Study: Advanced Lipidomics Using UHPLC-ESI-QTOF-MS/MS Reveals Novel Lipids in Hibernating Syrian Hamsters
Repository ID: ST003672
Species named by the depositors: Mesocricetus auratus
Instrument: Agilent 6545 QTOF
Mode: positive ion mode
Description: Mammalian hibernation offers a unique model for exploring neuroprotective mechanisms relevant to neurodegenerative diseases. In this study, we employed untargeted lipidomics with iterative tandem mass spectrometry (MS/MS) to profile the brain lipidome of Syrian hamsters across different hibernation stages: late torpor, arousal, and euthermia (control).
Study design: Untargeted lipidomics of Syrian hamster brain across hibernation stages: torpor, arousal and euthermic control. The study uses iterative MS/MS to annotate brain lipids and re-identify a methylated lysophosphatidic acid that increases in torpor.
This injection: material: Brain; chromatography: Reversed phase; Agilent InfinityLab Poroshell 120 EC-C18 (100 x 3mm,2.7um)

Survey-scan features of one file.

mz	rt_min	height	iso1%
642.593	11.86	5.6e2	-
977.921	11.86	4.6e2	-
596.510	11.86	4.4e2	-
904.646	11.88	1.5e3	-
870.640	11.88	1.5e3	56
946.656	11.88	1.2e3	-
600.469	11.88	1.2e3	-
313.274	11.88	9.0e2	-
906.619	11.88	7.5e2	-
740.627	11.88	5.9e2	-
866.725	11.88	5.6e2	-
952.641	11.88	5.5e2	-
1012.665	11.88	4.5e2	-
695.628	11.88	4.4e2	-
526.431	11.90	1.9e3	-
796.620	11.90	1.8e3	-
516.418	11.90	1.3e3	30
653.581	11.90	1.2e3	-
341.305	11.90	9.8e2	-
531.407	11.90	8.5e2	-
636.638	11.90	8.5e2	-
729.634	11.90	8.3e2	-
825.690	11.90	8.2e2	-
641.508	11.90	7.7e2	49
523.510	11.90	7.5e2	-
655.563	11.90	7.2e2	-
142.141	11.90	6.0e2	-
908.622	11.90	5.8e2	-
298.346	11.90	5.7e2	-
823.512	11.90	5.1e2	-
752.657	11.90	4.7e2	-
699.593	11.90	4.6e2	-
602.586	11.93	1.7e3	-
642.579	11.93	1.7e3	-
533.443	11.93	1.7e3	-
643.527	11.93	1.4e3	-
618.571	11.93	8.3e2	-
469.394	11.93	5.8e2	-
544.454	11.93	4.9e2	-
364.342	11.93	4.9e2	-
659.510	11.93	4.6e2	-
767.654	11.95	1.5e3	51
614.483	11.95	1.3e3	-
579.580	11.95	6.6e2	-
753.634	11.95	6.3e2	-
100.076	11.95	6.3e2	-
713.568	11.95	5.4e2	-
682.630	11.95	4.9e2	-
641.623	11.97	2.0e3	-
628.602	11.97	1.9e3	-
769.631	11.97	1.5e3	-
550.628	11.97	1.4e3	53
846.650	11.97	1.2e3	-
727.584	11.97	1.0e3	-
920.642	11.97	9.3e2	-
540.533	11.97	8.9e2	-
769.665	11.97	6.1e2	-
694.624	11.97	5.1e2	-
580.581	11.97	4.5e2	-
744.589	12.00	2.0e3	-
918.666	12.00	1.8e3	71
621.520	12.00	1.4e3	41
782.605	12.00	1.3e3	-
740.639	12.00	1.1e3	64
921.641	12.00	9.7e2	-
583.564	12.00	9.1e2	-
610.583	12.00	8.7e2	-
766.578	12.00	7.3e2	-
628.552	12.00	6.5e2	-
894.621	12.00	6.5e2	-
715.590	12.00	5.5e2	-
395.356	12.00	5.3e2	-
651.603	12.00	5.0e2	-
727.614	12.00	4.7e2	-
711.589	12.00	4.3e2	-
916.679	12.02	1.3e3	-
839.703	12.02	1.1e3	-
864.647	12.02	9.7e2	-
537.533	12.02	8.3e2	-
534.443	12.02	5.6e2	-
539.515	12.02	5.1e2	-
754.639	12.02	5.1e2	-
637.586	12.02	4.3e2	-
865.720	12.04	1.1e3	-
585.445	12.04	8.9e2	51
680.480	12.04	8.8e2	-
737.538	12.04	8.7e2	-
787.554	12.04	8.3e2	70
867.735	12.04	5.7e2	-
685.435	12.07	1.9e3	34
537.394	12.07	1.7e3	-
634.612	12.07	1.4e3	59
723.678	12.07	1.3e3	-
575.469	12.07	1.3e3	-
656.595	12.07	9.6e2	-
553.530	12.07	9.2e2	52
781.666	12.07	9.0e2	-
832.607	12.07	8.7e2	-
780.670	12.07	8.1e2	-
616.601	12.07	7.0e2	-
